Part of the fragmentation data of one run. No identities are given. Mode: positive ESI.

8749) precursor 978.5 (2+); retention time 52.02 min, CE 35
m/z & intensità % \\
553.5 & 49 \\
325.4 & 100 \\

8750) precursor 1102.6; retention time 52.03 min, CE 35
m/z & intensità % \\
1102.9 & 19 \\
1071.3 & 100 \\
1041.2 & 46 \\
941.4 & 64 \\
931.9 & 58 \\
891.1 & 48 \\
831.1 & 24 \\
763.4 & 39 \\
658.3 & 85 \\
614.4 & 37 \\
480.6 & 44 \\

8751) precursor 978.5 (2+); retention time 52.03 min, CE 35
m/z & intensità % \\
1169.6 & 30 \\
960.6 & 100 \\
845.3 & 70 \\
816.6 & 63 \\
743.4 & 30 \\
652.2 & 36 \\
412.4 & 33 \\

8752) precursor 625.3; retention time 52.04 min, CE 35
m/z & intensità % \\
607.4 & 10 \\
606.6 & 9 \\
461.4 & 4 \\
443.4 & 6 \\
307.2 & 22 \\
306.1 & 100 \\
304.2 & 8 \\
299.2 & 4 \\

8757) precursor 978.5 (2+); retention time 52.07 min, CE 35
m/z & intensità % \\
949.6 & 31 \\
888.2 & 60 \\
800.5 & 41 \\
660.3 & 23 \\
481.1 & 100 \\

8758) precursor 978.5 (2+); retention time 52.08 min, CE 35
m/z & intensità % \\
1919.2 & 26 \\
1689.5 & 17 \\
960.3 & 26 \\
929.3 & 100 \\
810.4 & 8 \\
799.3 & 43 \\
634.5 & 28 \\
514.8 & 10 \\
488.7 & 18 \\
429.1 & 10 \\
368.4 & 17 \\
306.4 & 20 \\

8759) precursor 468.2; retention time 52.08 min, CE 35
m/z & intensità % \\
450.2 & 100 \\
432.2 & 22 \\
414.3 & 11 \\
306.2 & 11 \\
288.2 & 6 \\
270.2 & 8 \\
144.0 & 5 \\

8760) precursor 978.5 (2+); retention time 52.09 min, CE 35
m/z & intensità % \\
947.4 & 50 \\
939.7 & 100 \\
925.6 & 55 \\
784.4 & 18 \\
637.7 & 38 \\
505.1 & 22 \\
451.2 & 18 \\

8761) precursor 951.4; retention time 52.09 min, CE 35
m/z & intensità % \\
939.1 & 68 \\
932.6 & 14 \\
919.5 & 100 \\
828.3 & 30 \\
796.5 & 10 \\
757.6 & 19 \\
739.7 & 29 \\
720.7 & 8 \\
666.2 & 6 \\
620.2 & 15 \\
617.4 & 15 \\

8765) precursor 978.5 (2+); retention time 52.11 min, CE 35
m/z & intensità % \\
961.4 & 23 \\
960.7 & 63 \\
950.4 & 18 \\
919.3 & 34 \\
801.4 & 100 \\
799.4 & 21 \\
707.7 & 88 \\

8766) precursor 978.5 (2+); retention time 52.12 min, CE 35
m/z & intensità % \\
961.7 & 100 \\
816.4 & 50 \\
800.7 & 42 \\
786.6 & 73 \\
708.3 & 50 \\
336.4 & 72 \\

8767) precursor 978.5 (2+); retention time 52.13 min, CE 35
m/z & intensità % \\
961.5 & 100 \\
951.4 & 58 \\
918.6 & 29 \\
817.6 & 91 \\
801.7 & 80 \\
775.2 & 37 \\
569.7 & 73 \\

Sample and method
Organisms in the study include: Daucus carota, Capsicum annuum, Malus pumila, Brassica oleracea var. italica
Instrument: LTQ-FT (Thermo Fisher Scientific)
This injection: isolate: KDRI2022_SE62_KP009; organism: Capsicum annuum; tissue: fruit
Dataset: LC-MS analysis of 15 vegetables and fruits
